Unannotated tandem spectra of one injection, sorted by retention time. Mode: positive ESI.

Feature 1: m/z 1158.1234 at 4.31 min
strong (>30%): 237.107 238.112
medium (5-30%): 107.973 152.921 207.036 239.117 255.109 408.938 588.939 944.005

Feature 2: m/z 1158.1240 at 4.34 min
strong (>30%): 237.110
medium (5-30%): 120.973 166.123 211.146 238.108 239.116 242.130 822.546 923.554 944.008

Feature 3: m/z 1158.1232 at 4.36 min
strong (>30%): 237.109
medium (5-30%): 234.197 235.967 236.732 238.109 241.168 255.128 642.820 898.021 943.982

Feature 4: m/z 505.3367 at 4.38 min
strong (>30%): 505.332
medium (5-30%): 102.063 143.094 307.923 309.130 314.846 317.018 320.824 338.179 378.836

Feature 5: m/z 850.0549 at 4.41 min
strong (>30%): 236.958 257.955 325.680 675.967 808.009
medium (5-30%): 523.944 563.958 680.324 693.975 804.150

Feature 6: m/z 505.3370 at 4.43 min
strong (>30%): 505.332
medium (5-30%): 503.749
weak (<5%): 129.072 145.052 160.923 215.114 249.284 292.299 313.709 330.944

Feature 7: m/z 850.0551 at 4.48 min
strong (>30%): 319.937 808.001
medium (5-30%): 212.908 276.968 308.955 452.921 502.031 510.891 543.965 789.984

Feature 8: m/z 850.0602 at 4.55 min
strong (>30%): 315.068 319.919 319.955 423.293 460.915 675.999 807.995
medium (5-30%): 153.009 456.839 675.375

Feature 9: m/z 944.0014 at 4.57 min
strong (>30%): 224.963 250.178 268.184 467.798 497.768 515.092 709.701 732.123 922.018 943.990

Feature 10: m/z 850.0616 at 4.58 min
strong (>30%): 144.076 385.173 412.956 541.166 543.979 568.947 696.019 716.547 808.003 809.014

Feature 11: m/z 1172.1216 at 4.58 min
strong (>30%): 251.124
medium (5-30%): 207.136 249.149 250.178 252.129 644.299 727.746 743.047 817.673 943.997

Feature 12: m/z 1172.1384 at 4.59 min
strong (>30%): 251.123
medium (5-30%): 224.092 250.148 252.124 261.021 317.142 612.421 885.320 920.665 943.985

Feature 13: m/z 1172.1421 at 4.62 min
strong (>30%): 251.127 252.131
medium (5-30%): 158.140 253.148 372.202 813.643 906.996 943.982 945.035 968.348

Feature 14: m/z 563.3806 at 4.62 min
strong (>30%): 563.373
medium (5-30%): 156.067 193.045 228.259 237.946 258.119 341.018 349.200 375.034 484.050

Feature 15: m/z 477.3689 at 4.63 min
strong (>30%): 250.178 251.125
medium (5-30%): 128.034 184.073 202.944 247.170 251.181 266.159 268.189 295.195

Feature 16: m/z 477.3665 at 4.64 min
strong (>30%): 250.178
medium (5-30%): 143.997 208.180 222.104 226.935 251.126 251.180 252.131 398.147 401.258

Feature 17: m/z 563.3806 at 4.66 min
strong (>30%): 563.374
weak (<5%): 166.981 175.035 237.076 251.908 327.133 328.906 353.958 429.284 454.557

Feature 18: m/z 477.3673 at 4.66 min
strong (>30%): 250.179
medium (5-30%): 123.121 250.143 251.125 251.182 252.076 285.166 315.146 366.236 445.232

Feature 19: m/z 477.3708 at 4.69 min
strong (>30%): 250.175 251.181
medium (5-30%): 153.179 245.109 251.056 282.173 308.979 460.252 475.271 475.323

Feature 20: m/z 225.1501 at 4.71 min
strong (>30%): 103.053 109.065 121.103 151.075 156.079 158.103 170.097 171.103 195.101 210.124

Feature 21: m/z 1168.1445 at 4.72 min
strong (>30%): 247.130 944.001
medium (5-30%): 132.986 175.022 193.244 250.205 265.142 890.420 944.047 945.013

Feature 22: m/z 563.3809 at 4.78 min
strong (>30%): 347.031 365.859 561.364 563.383
medium (5-30%): 228.193 320.913 341.179 394.889 485.965 538.165

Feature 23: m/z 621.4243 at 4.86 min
strong (>30%): 621.416
medium (5-30%): 281.866 348.899 444.103 446.909 448.817 460.992 524.522 558.710 574.768

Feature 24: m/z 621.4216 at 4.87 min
strong (>30%): 621.420
medium (5-30%): 128.165 150.030 194.936 284.951 430.411 481.317 510.779 589.848 598.518

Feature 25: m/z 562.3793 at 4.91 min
strong (>30%): 362.267
medium (5-30%): 96.087 123.110 219.173 249.045 363.260 425.479 487.322 490.905 521.458

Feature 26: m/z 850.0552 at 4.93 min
strong (>30%): 808.010
medium (5-30%): 177.109 279.119 299.922 326.975 331.199 331.282 359.933 433.100 452.133

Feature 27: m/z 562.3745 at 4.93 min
strong (>30%): 167.962 180.227 194.028 195.041 226.962 241.150 362.264 372.859 388.297 389.855

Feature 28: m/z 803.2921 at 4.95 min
strong (>30%): 433.110 434.105 435.107 436.097 452.115
medium (5-30%): 107.971 367.044 432.457 451.125 614.338

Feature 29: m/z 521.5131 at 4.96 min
strong (>30%): 135.005 170.973 185.965 283.264 315.118 366.907 368.242 376.125 395.482 395.985

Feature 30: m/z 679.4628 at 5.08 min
strong (>30%): 679.457
medium (5-30%): 147.073 190.007 239.154 262.999 293.170 436.702 503.102 581.208 631.646

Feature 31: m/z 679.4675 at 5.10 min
strong (>30%): 139.075 249.083 310.812 370.905 419.738 440.219 510.823 596.008 613.239 632.016

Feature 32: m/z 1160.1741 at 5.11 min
strong (>30%): 239.161
medium (5-30%): 107.965 238.785 240.168 329.231 565.912 944.997 951.249 981.666 1018.326

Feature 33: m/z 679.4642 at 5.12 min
strong (>30%): 679.457
weak (<5%): 155.968 273.159 326.935 334.872 338.106 392.780 398.862 538.087 581.673

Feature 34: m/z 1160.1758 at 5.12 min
strong (>30%): 239.159
medium (5-30%): 97.904 239.099 240.158 436.752 491.805 708.779 714.098 943.977 944.947

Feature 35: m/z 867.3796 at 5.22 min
strong (>30%): 453.168
medium (5-30%): 437.185 454.165 455.169
weak (<5%): 438.193 448.265 452.802 456.163 475.114 626.499

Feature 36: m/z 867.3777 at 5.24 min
strong (>30%): 453.165 454.168
medium (5-30%): 241.808 421.007 455.160 591.773
weak (<5%): 261.999 364.398 375.403 572.822

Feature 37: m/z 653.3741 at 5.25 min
strong (>30%): 437.190 438.194
medium (5-30%): 158.932 161.097 170.047 204.085 432.850 439.206 525.798 556.018

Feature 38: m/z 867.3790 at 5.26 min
strong (>30%): 437.173 453.165 454.167 455.166
medium (5-30%): 244.985 288.929 444.409 456.170 582.951 651.208

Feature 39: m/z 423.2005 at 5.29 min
strong (>30%): 423.200
medium (5-30%): 78.972 144.945 168.887 184.982 210.912 232.926 287.200 295.200 411.098

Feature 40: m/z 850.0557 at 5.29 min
strong (>30%): 437.190 808.011
medium (5-30%): 114.915 159.985 299.929 350.898 390.913 438.207 532.153 596.232

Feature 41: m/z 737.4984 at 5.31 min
strong (>30%): 208.968 280.101 312.935 382.938 429.227 460.104 489.103 500.258 540.037 593.722

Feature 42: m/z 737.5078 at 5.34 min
strong (>30%): 737.499
medium (5-30%): 271.179 364.019 432.176 437.201 470.826 520.659 569.284 678.380 683.370

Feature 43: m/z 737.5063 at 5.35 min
strong (>30%): 737.498
medium (5-30%): 149.823 177.151 229.090 342.847 448.771 463.182 535.892 552.541 626.410

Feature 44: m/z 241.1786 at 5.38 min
strong (>30%): 146.073 163.898 170.102 171.105 178.085 184.110
medium (5-30%): 155.072 186.118 194.916 222.136

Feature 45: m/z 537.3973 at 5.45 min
strong (>30%): 95.021 135.009 360.439 382.088 383.444 386.467 424.506 424.962 445.993 506.299

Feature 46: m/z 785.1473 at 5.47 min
strong (>30%): 161.017 220.913 341.235 362.073 382.084 383.087 384.072 404.060 419.066 422.090

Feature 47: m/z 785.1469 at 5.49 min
strong (>30%): 362.067 382.079
medium (5-30%): 302.108 303.112 383.086 404.050 422.078 423.080 438.031 439.057

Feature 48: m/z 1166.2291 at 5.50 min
strong (>30%): 382.082 404.061 422.082
medium (5-30%): 252.911 337.239 362.083 405.068 423.052 819.085 837.137

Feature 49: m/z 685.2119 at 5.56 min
strong (>30%): 354.096
medium (5-30%): 145.060 329.170 355.095 356.095 357.103 365.018 681.451
weak (<5%): 319.158 373.109

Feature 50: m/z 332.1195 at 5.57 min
strong (>30%): 154.015 212.071
medium (5-30%): 167.027 170.065 205.031 213.076 231.052 233.026 276.051 278.051

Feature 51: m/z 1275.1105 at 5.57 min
strong (>30%): 354.097 355.096 356.104 943.999
medium (5-30%): 181.214 325.117 357.100 419.090 678.944 945.009

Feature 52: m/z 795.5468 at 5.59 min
strong (>30%): 795.542
medium (5-30%): 241.134 255.090 364.874 460.193 484.777 512.133 620.411 713.593 793.474

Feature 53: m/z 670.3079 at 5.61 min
strong (>30%): 364.165 365.165
medium (5-30%): 271.097 271.845 280.089 311.292 339.300 386.146 623.071 667.444

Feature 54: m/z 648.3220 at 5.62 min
strong (>30%): 364.163
medium (5-30%): 123.117 173.979 208.974 295.126 347.183 365.162 366.180 573.895 617.861

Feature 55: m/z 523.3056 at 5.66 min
strong (>30%): 273.144
medium (5-30%): 147.073 163.056 211.062 274.147 291.153 307.088 309.162 446.291 504.214

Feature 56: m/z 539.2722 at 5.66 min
strong (>30%): 167.036 185.047 289.112 307.121 325.134
medium (5-30%): 203.062 204.071 221.073 308.120 326.135

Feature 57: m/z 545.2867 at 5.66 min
strong (>30%): 295.130 296.127
medium (5-30%): 139.848 189.034 189.116 201.874 246.242 293.127 294.217 415.213

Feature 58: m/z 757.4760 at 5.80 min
strong (>30%): 757.469
medium (5-30%): 115.021 132.979 133.069 323.890 407.193 425.881 447.149 465.172 505.314

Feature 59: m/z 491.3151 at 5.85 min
strong (>30%): 257.151
medium (5-30%): 140.032 189.007 248.082 256.835 258.151 272.154 275.156 329.120 380.737

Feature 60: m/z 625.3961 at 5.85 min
strong (>30%): 625.388
medium (5-30%): 170.086 215.089 252.259 337.144 340.937 347.169 368.006 603.353 621.498

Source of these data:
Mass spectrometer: maXis
Preparation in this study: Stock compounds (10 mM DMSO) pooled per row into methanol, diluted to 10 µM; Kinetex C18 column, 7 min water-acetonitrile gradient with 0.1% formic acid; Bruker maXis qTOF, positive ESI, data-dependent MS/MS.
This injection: dose: 10 µM; extract: methanol; run type: standard
Study: NIH Pharmacologically Active Library
